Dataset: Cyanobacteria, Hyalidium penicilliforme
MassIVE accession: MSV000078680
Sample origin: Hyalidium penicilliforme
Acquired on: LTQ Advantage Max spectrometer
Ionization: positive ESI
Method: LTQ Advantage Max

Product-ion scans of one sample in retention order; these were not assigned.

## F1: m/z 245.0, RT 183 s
SMALL PEAKS, below 5%: 144.9; 186.0; 187.0; 190.9; 196.8; 201.3; 202.9; 218.8; 222.6; 228.7; 230.1; 235.4; 238.3; 240.4
MID-SIZE PEAKS, 5-30%: 131.9; 172.6; 184.6; 198.9; 214.7; 216.8; 227.0; 234.4; 244.9
BIG PEAKS, above 30% of base peak: 85.9; 221.7; 239.3

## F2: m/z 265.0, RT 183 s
SMALL PEAKS, below 5%: 127.1; 144.4; 174.3; 188.9; 190.7; 191.8; 204.3; 204.9; 212.0; 219.8; 222.7; 233.1; 233.9; 236.5; 237.4; 243.4; 244.9; 248.1; 249.0; 249.6; 252.9; 264.8
MID-SIZE PEAKS, 5-30%: 119.9; 175.0; 184.0; 192.5; 218.9; 225.5; 241.0; 246.5; 247.1; 256.1
BIG PEAKS, above 30% of base peak: 165.9; 183.3; 241.6; 255.4

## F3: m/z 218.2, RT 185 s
SMALL PEAKS, below 5%: 85.9; 87.9; 115.8; 128.9; 140.7; 146.9; 154.9; 171.8; 172.7; 175.0; 176.3; 190.9; 200.1; 201.9; 203.0; 205.6; 212.2; 212.8
MID-SIZE PEAKS, 5-30%: 159.0; 190.1; 194.7; 206.4
BIG PEAKS, above 30% of base peak: 157.9; 201.0

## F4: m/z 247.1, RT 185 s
SMALL PEAKS, below 5%: 85.9; 201.1; 218.9; 224.6; 228.8; 233.1; 234.9; 237.1; 239.9; 242.6; 243.3; 246.9
MID-SIZE PEAKS, 5-30%: 240.9; 241.5
BIG PEAKS, above 30% of base peak: 223.7

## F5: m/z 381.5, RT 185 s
MID-SIZE PEAKS, 5-30%: 242.3; 249.8; 252.1; 274.6; 285.9; 296.6; 309.0; 313.3; 315.1; 317.6; 319.0; 322.3; 333.2; 337.1; 342.7; 351.1; 351.8; 353.1; 370.0; 378.3; 381.6
BIG PEAKS, above 30% of base peak: 323.0; 328.7; 345.3; 350.5; 357.7; 358.9; 359.8; 360.6; 362.2; 363.2; 364.1; 366.4; 372.4; 375.1; 375.7

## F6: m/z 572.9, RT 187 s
SMALL PEAKS, below 5%: 327.8; 416.6; 509.2; 515.1; 550.9; 552.0; 561.3
MID-SIZE PEAKS, 5-30%: 343.2; 355.0; 370.8; 406.9; 426.2; 431.1; 439.9; 441.2; 459.7; 466.1; 482.8; 484.0; 491.7; 507.6; 512.1; 523.9; 525.9; 527.7; 537.1; 542.0; 544.4; 554.0; 555.2; 558.4; 560.3; 563.2; 563.8
BIG PEAKS, above 30% of base peak: 365.0; 526.8

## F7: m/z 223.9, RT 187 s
SMALL PEAKS, below 5%: 97.0; 98.1; 104.9; 111.9; 121.0; 142.0; 143.0; 152.0; 164.0; 168.0; 173.3; 177.4; 178.2; 180.0; 182.5; 188.0; 193.9; 200.1; 203.3; 208.2; 208.8; 211.9; 213.3; 214.3; 220.8
MID-SIZE PEAKS, 5-30%: 200.8; 205.9; 218.1
BIG PEAKS, above 30% of base peak: 218.8; 223.7

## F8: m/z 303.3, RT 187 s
SMALL PEAKS, below 5%: 135.9; 170.9; 172.0; 198.6; 200.1; 201.2; 213.3; 214.3; 215.2; 222.0; 226.0; 232.2; 235.1; 257.1; 264.1; 266.9; 271.2; 274.6; 276.1; 279.6; 280.7; 283.3; 285.0; 286.1; 288.9; 293.5; 294.1; 297.0; 297.8
MID-SIZE PEAKS, 5-30%: 144.0; 158.0; 245.0; 288.0
BIG PEAKS, above 30% of base peak: 244.0

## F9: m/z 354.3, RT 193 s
SMALL PEAKS, below 5%: 102.9; 183.1; 288.3; 296.7; 349.4; 351.1
MID-SIZE PEAKS, 5-30%: 174.7; 192.0; 255.2; 269.2; 284.7; 294.1; 299.5; 308.7; 310.0; 317.8; 322.6; 323.6; 326.0; 333.3; 335.4; 336.3; 337.3; 338.6; 339.8; 342.6; 345.0; 346.3; 347.9; 348.7; 354.3
BIG PEAKS, above 30% of base peak: 264.0; 273.0; 330.4; 332.2; 345.6

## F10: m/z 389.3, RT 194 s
MID-SIZE PEAKS, 5-30%: 128.9; 149.0; 185.2; 186.9; 200.8; 212.9; 257.8; 270.6; 271.3; 298.5; 314.1; 327.8; 329.7; 335.6; 344.4; 345.3; 346.3; 351.1; 354.2; 357.4; 358.2; 359.1; 360.8; 367.4; 368.1; 368.9; 374.7; 375.6; 378.4
BIG PEAKS, above 30% of base peak: 332.5; 366.2; 371.0; 376.8; 379.6; 380.3; 381.7

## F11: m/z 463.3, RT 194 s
MID-SIZE PEAKS, 5-30%: 292.2; 316.8; 331.4; 348.0; 351.9; 352.6; 361.1; 381.0; 382.0; 383.9; 407.4; 409.2; 415.4; 416.6; 418.5; 419.3; 421.2; 422.7; 428.3; 433.3; 434.7; 437.0; 439.5; 444.2; 446.0; 448.2; 452.8; 455.4; 456.8; 458.3; 463.2
BIG PEAKS, above 30% of base peak: 440.4; 443.0; 445.1; 453.6; 454.3

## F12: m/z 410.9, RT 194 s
SMALL PEAKS, below 5%: 231.0; 264.5; 281.4; 293.9; 298.2; 316.9; 336.2; 338.8; 346.6; 351.1; 366.0; 369.2; 373.8; 377.6; 382.0; 386.9; 387.8; 388.4; 390.8; 396.0; 398.5; 409.2
MID-SIZE PEAKS, 5-30%: 245.1; 249.0; 292.7; 304.1; 334.6; 364.4; 379.8; 380.7; 391.9; 392.8; 400.9; 402.1
BIG PEAKS, above 30% of base peak: 304.7; 365.0

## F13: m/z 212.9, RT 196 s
SMALL PEAKS, below 5%: 146.6; 152.1; 184.1
MID-SIZE PEAKS, 5-30%: 69.8; 106.8; 109.0; 110.8; 116.0; 130.6; 133.2; 134.8; 139.0; 156.9; 159.9; 162.8; 175.0; 176.8; 182.6; 184.9; 187.4; 188.6; 189.9; 190.7; 192.9; 196.0; 199.1; 202.2; 202.9; 204.1; 205.0; 212.6
BIG PEAKS, above 30% of base peak: 168.4; 195.0; 198.2; 200.7; 207.5

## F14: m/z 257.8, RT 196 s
SMALL PEAKS, below 5%: 84.0; 108.7; 121.1; 128.0; 141.0; 155.1; 172.0; 173.9; 183.1; 185.8; 192.1; 202.8; 211.7; 213.2; 214.0; 221.0; 222.1; 229.7; 231.7; 235.6; 239.6; 243.9; 248.5; 252.2; 255.6; 258.0
MID-SIZE PEAKS, 5-30%: 173.1; 203.6; 233.7; 240.2; 243.0; 247.6; 249.9; 251.1; 254.8
BIG PEAKS, above 30% of base peak: 234.7

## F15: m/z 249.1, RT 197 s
SMALL PEAKS, below 5%: 143.0; 146.0; 154.9; 158.8; 160.7; 170.5; 174.1; 175.6; 176.2; 189.9; 192.9; 201.5; 204.9; 222.0; 232.0; 232.9; 235.6; 237.5; 239.7; 243.6; 246.1
MID-SIZE PEAKS, 5-30%: 146.7; 172.7; 176.9; 184.9; 190.7; 200.6; 202.8; 206.5; 218.8; 220.9; 231.0; 234.5; 243.0
BIG PEAKS, above 30% of base peak: 188.8; 225.8

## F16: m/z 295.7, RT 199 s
SMALL PEAKS, below 5%: 101.9; 129.9; 248.1; 275.5
MID-SIZE PEAKS, 5-30%: 135.9; 136.9; 147.9; 160.9; 166.0; 178.8; 182.1; 217.8; 223.5; 227.1; 237.4; 242.0; 259.8; 263.6; 267.8; 270.9; 273.5; 276.2; 277.0; 278.9; 279.9; 284.4; 285.4; 286.5; 287.1; 289.3; 290.6; 294.1; 296.0
BIG PEAKS, above 30% of base peak: 272.5; 277.7; 280.8

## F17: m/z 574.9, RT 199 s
MID-SIZE PEAKS, 5-30%: 199.3; 262.5; 327.8; 360.2; 365.2; 367.1; 398.9; 432.6; 442.1; 443.2; 460.2; 476.3; 481.7; 484.9; 486.3; 502.9; 518.0; 534.2; 543.5; 552.2; 554.5; 565.4; 566.2
BIG PEAKS, above 30% of base peak: 426.1; 426.9; 439.1; 477.8; 494.2; 520.1; 528.0; 528.9; 529.9; 535.1; 555.9; 557.0; 560.0

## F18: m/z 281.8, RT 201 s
SMALL PEAKS, below 5%: 152.0; 192.1; 195.0; 215.2; 220.0; 223.4; 227.0; 228.0; 232.1; 239.3; 241.4; 245.9; 247.0; 262.0; 265.1
MID-SIZE PEAKS, 5-30%: 105.1; 135.9; 162.1; 204.2; 221.7; 226.0; 230.4; 251.2; 253.4; 259.6; 260.9; 263.4; 267.4; 269.5; 272.5; 273.3; 274.8; 275.8; 276.5
BIG PEAKS, above 30% of base peak: 258.6; 264.0

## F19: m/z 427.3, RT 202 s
MID-SIZE PEAKS, 5-30%: 215.1; 260.9; 278.0; 305.7; 311.6; 315.0; 332.7; 349.2; 355.9; 359.5; 374.9; 376.5; 382.5; 391.4; 399.3; 411.9; 412.8; 413.6; 415.0
BIG PEAKS, above 30% of base peak: 320.7; 350.7; 380.7; 389.0; 390.3; 393.1; 395.7; 397.6; 398.5; 403.4; 404.0; 405.3; 406.0; 408.7; 409.5; 418.0; 419.0

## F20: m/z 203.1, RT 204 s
SMALL PEAKS, below 5%: 73.8; 143.0; 148.7; 152.8; 183.3; 185.9; 197.1; 199.7
MID-SIZE PEAKS, 5-30%: 98.9; 104.8; 115.9; 128.9; 143.9; 144.9; 159.6; 160.6; 173.0; 174.2; 176.0; 177.8; 179.0; 179.8; 189.1; 190.7; 191.9; 197.7; 198.7
BIG PEAKS, above 30% of base peak: 85.8; 131.9; 146.8; 156.9; 174.8; 184.8; 192.6; 193.8; 202.8

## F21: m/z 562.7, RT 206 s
MID-SIZE PEAKS, 5-30%: 228.8; 301.5; 305.7; 334.1; 402.9; 406.8; 414.4; 429.0; 430.0; 434.6; 440.1; 443.4; 455.5; 466.1; 466.8; 487.2; 489.1; 497.6; 513.5; 535.0; 536.0; 538.5; 539.3; 540.5; 541.3; 542.6; 545.2; 547.4; 550.8
BIG PEAKS, above 30% of base peak: 365.0; 444.8; 481.5; 502.6; 526.7; 532.1; 544.0

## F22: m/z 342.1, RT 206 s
SMALL PEAKS, below 5%: 262.9; 288.6; 296.9; 297.6; 309.6; 312.1; 317.8
MID-SIZE PEAKS, 5-30%: 210.9; 229.0; 251.9; 261.5; 271.6; 283.0; 304.4; 305.7; 306.4; 310.3; 311.3; 313.4; 319.6; 320.6; 321.4; 323.3; 324.3; 326.6; 327.4; 329.7; 330.5; 333.7; 334.8; 336.0; 336.8
BIG PEAKS, above 30% of base peak: 116.0; 226.9; 318.6; 332.8

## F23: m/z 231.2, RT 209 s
SMALL PEAKS, below 5%: 134.9; 160.9; 171.7; 173.5; 188.8
MID-SIZE PEAKS, 5-30%: 118.0; 128.8; 137.0; 146.9; 175.8; 176.8; 197.2; 199.2; 201.0; 203.8; 204.5; 206.3; 207.7; 216.3; 218.8; 219.9; 221.8; 222.9; 224.9; 225.6; 226.8; 229.2; 231.0
BIG PEAKS, above 30% of base peak: 71.8; 85.9; 131.9; 174.8; 184.9; 202.7; 213.0; 220.6

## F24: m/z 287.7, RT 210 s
MID-SIZE PEAKS, 5-30%: 116.0; 157.1; 173.7; 210.3; 212.2; 213.0; 214.1; 219.1; 227.1; 235.3; 241.8; 243.2; 258.2; 260.0; 260.7; 266.4; 267.4; 271.1; 272.7; 273.7; 276.0; 277.0; 284.2; 285.7; 287.6
BIG PEAKS, above 30% of base peak: 129.9; 175.1; 198.9; 228.1; 255.2; 264.5; 269.0; 270.2; 278.0; 278.9; 282.3

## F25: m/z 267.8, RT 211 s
MID-SIZE PEAKS, 5-30%: 86.0; 129.1; 152.0; 158.7; 167.8; 171.7; 182.8; 189.5; 193.3; 200.7; 209.0; 211.8; 221.0; 232.0; 232.7; 235.1; 239.1; 239.7; 244.1; 245.8; 247.2; 256.4; 257.7; 258.5; 268.2
BIG PEAKS, above 30% of base peak: 135.9; 236.1; 244.9; 249.0; 250.0; 253.0; 253.7; 259.6; 261.4; 262.1; 262.8

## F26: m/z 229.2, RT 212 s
SMALL PEAKS, below 5%: 69.8; 71.8; 104.9; 134.9; 142.1; 143.1; 159.8; 168.2; 172.9; 174.9; 184.9; 188.9; 193.9; 198.9; 201.3; 202.6; 206.7; 212.1; 213.9; 217.9; 220.4; 223.5; 224.5
MID-SIZE PEAKS, 5-30%: 85.9; 129.9; 150.9; 182.9; 192.8; 205.7; 210.9; 214.6; 216.3; 218.8; 219.8; 225.9
BIG PEAKS, above 30% of base peak: 115.8

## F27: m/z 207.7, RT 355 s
SMALL PEAKS, below 5%: 69.7; 79.8; 99.9; 112.9; 123.0; 124.2; 128.8; 136.8; 150.3; 158.9; 161.0; 161.9; 162.8; 164.0; 171.9; 192.0; 201.2
MID-SIZE PEAKS, 5-30%: 68.7; 104.8; 118.9; 121.9; 133.1; 139.9; 149.0; 151.8; 166.0; 172.9; 174.9; 179.1; 180.0; 184.8; 202.7; 207.8
BIG PEAKS, above 30% of base peak: 135.0; 148.0; 190.0

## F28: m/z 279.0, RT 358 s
SMALL PEAKS, below 5%: 132.0; 223.1; 252.6; 255.5; 260.5; 261.3; 271.3; 272.2
MID-SIZE PEAKS, 5-30%: 85.8; 149.0; 166.0; 232.9
BIG PEAKS, above 30% of base peak: 119.8; 204.7

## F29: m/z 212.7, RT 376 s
SMALL PEAKS, below 5%: 67.1; 100.9; 110.1; 128.9; 129.9; 148.0; 183.6; 186.5; 204.4
MID-SIZE PEAKS, 5-30%: 69.0; 84.5; 94.8; 97.0; 112.7; 125.9; 133.6; 135.3; 140.9; 142.3; 155.0; 157.4; 158.8; 163.1; 169.0; 171.1; 177.2; 180.9; 189.6; 194.1; 196.1; 209.5; 212.7
BIG PEAKS, above 30% of base peak: 128.0; 167.0; 184.9; 195.0

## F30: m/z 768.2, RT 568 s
SMALL PEAKS, below 5%: 404.2; 437.1; 460.9; 505.4; 522.0; 532.1; 537.0; 540.1; 550.2; 558.2; 599.2; 604.1; 636.4; 637.4; 648.6; 665.3; 667.2; 679.1; 681.2; 685.0; 694.8; 705.0; 707.2; 714.0; 720.1; 722.0; 724.3; 730.5; 740.2; 752.2
MID-SIZE PEAKS, 5-30%: 554.0; 655.2; 732.1; 733.2; 751.2
BIG PEAKS, above 30% of base peak: 750.1

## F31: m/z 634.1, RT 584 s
SMALL PEAKS, below 5%: 357.0; 360.8; 440.8; 458.4; 463.1; 464.0; 464.8; 465.5; 499.0; 504.3; 515.1; 546.6; 553.5; 570.5; 571.7; 589.2; 590.2; 597.2; 598.0; 602.4; 606.6
MID-SIZE PEAKS, 5-30%: 529.1; 615.3
BIG PEAKS, above 30% of base peak: 497.0; 616.0

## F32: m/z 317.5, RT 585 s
SMALL PEAKS, below 5%: 212.9; 248.1; 273.0; 285.2; 289.0; 300.1; 310.2; 312.4
MID-SIZE PEAKS, 5-30%: 119.9; 256.9; 299.0
BIG PEAKS, above 30% of base peak: 308.5

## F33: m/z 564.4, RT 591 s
SMALL PEAKS, below 5%: 225.1; 227.0; 321.8; 323.3; 340.2; 405.0; 416.8; 434.1; 436.5; 449.8; 456.9; 463.3; 475.4; 498.1; 498.9; 510.4; 542.4; 547.5; 549.2; 554.8; 555.7
MID-SIZE PEAKS, 5-30%: 290.1; 363.1; 380.2; 433.1; 452.2; 546.3
BIG PEAKS, above 30% of base peak: 362.0; 451.2

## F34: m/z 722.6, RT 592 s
SMALL PEAKS, below 5%: 388.2; 545.8; 570.8; 603.5; 616.8; 634.0; 669.6; 674.0; 678.8; 690.3
MID-SIZE PEAKS, 5-30%: 423.2; 485.2; 503.1; 504.3; 586.0; 600.0; 612.5; 613.5; 621.1; 621.8; 639.0; 642.8; 645.3; 647.4; 655.6; 657.9; 668.0; 677.6; 694.7; 695.3; 704.1; 704.8; 713.0; 713.7
BIG PEAKS, above 30% of base peak: 648.0; 656.9

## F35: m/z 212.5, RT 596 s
SMALL PEAKS, below 5%: 122.0; 166.8
MID-SIZE PEAKS, 5-30%: 69.9; 71.8; 80.8; 83.1; 84.8; 85.6; 97.1; 98.6; 104.8; 107.2; 110.1; 110.9; 121.0; 139.0; 139.7; 140.8; 141.8; 142.8; 151.8; 152.9; 163.2; 168.0; 175.9; 177.0; 184.0; 184.9; 194.1; 203.1
BIG PEAKS, above 30% of base peak: 128.0; 128.8; 166.1; 169.9; 195.2; 205.3

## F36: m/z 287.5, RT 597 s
SMALL PEAKS, below 5%: 110.0; 188.0; 197.0; 221.4; 222.1; 227.5; 230.6; 231.2; 234.1; 235.6; 243.3; 244.6; 253.0; 255.2; 256.0; 265.9; 267.6; 270.1; 272.9; 276.0; 279.3
MID-SIZE PEAKS, 5-30%: 85.8; 131.9; 145.8; 168.0; 174.9; 184.1; 187.0; 214.8; 242.1; 264.1; 265.1; 269.2
BIG PEAKS, above 30% of base peak: 195.9; 233.1; 278.2

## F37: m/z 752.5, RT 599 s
MID-SIZE PEAKS, 5-30%: 367.1; 397.0; 490.9; 578.7; 621.0; 628.3; 634.2; 643.5; 646.2; 656.4; 662.4; 663.3; 671.1; 671.9; 675.2; 690.4; 699.7; 702.1; 704.0; 711.7; 719.1; 720.2; 721.5; 729.6; 733.2; 735.9; 742.7; 743.4
BIG PEAKS, above 30% of base peak: 526.0; 544.1; 626.9; 645.1; 674.3; 684.1; 734.2; 735.0

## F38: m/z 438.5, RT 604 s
SMALL PEAKS, below 5%: 267.1; 281.3; 291.0; 293.0; 304.5; 307.4; 322.1; 326.2; 371.7; 373.7; 374.6; 375.9; 380.4; 388.6; 392.6; 394.4; 397.7; 403.2; 416.2; 422.1; 423.0; 426.4; 430.2
MID-SIZE PEAKS, 5-30%: 280.2; 292.0; 379.1; 407.3; 421.2; 428.5; 429.2
BIG PEAKS, above 30% of base peak: 266.1; 378.2; 406.2; 420.2

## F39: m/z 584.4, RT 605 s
SMALL PEAKS, below 5%: 187.1; 209.0; 263.2; 326.1; 340.2; 357.3; 437.0; 451.4; 469.2; 482.6; 483.6; 486.2; 508.4; 513.9; 519.6; 532.3; 538.1; 564.2; 568.3; 569.0; 572.9
MID-SIZE PEAKS, 5-30%: 358.2; 371.3; 390.1; 409.2; 540.8; 552.2; 554.1; 563.1; 566.2; 567.1; 572.1; 575.0
BIG PEAKS, above 30% of base peak: 342.0; 354.0; 372.0

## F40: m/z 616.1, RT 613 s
SMALL PEAKS, below 5%: 311.2; 339.0; 349.4; 356.4; 364.6; 399.1; 417.0; 421.4; 454.2; 469.0; 484.0; 487.8; 498.0; 499.3; 511.0; 552.3; 581.6; 584.1; 588.2; 595.0; 597.1; 599.0; 602.0; 606.0; 606.9
MID-SIZE PEAKS, 5-30%: 357.2; 452.2; 453.2; 463.0; 464.1; 517.0; 529.0; 570.0; 583.2; 598.0
BIG PEAKS, above 30% of base peak: 497.0
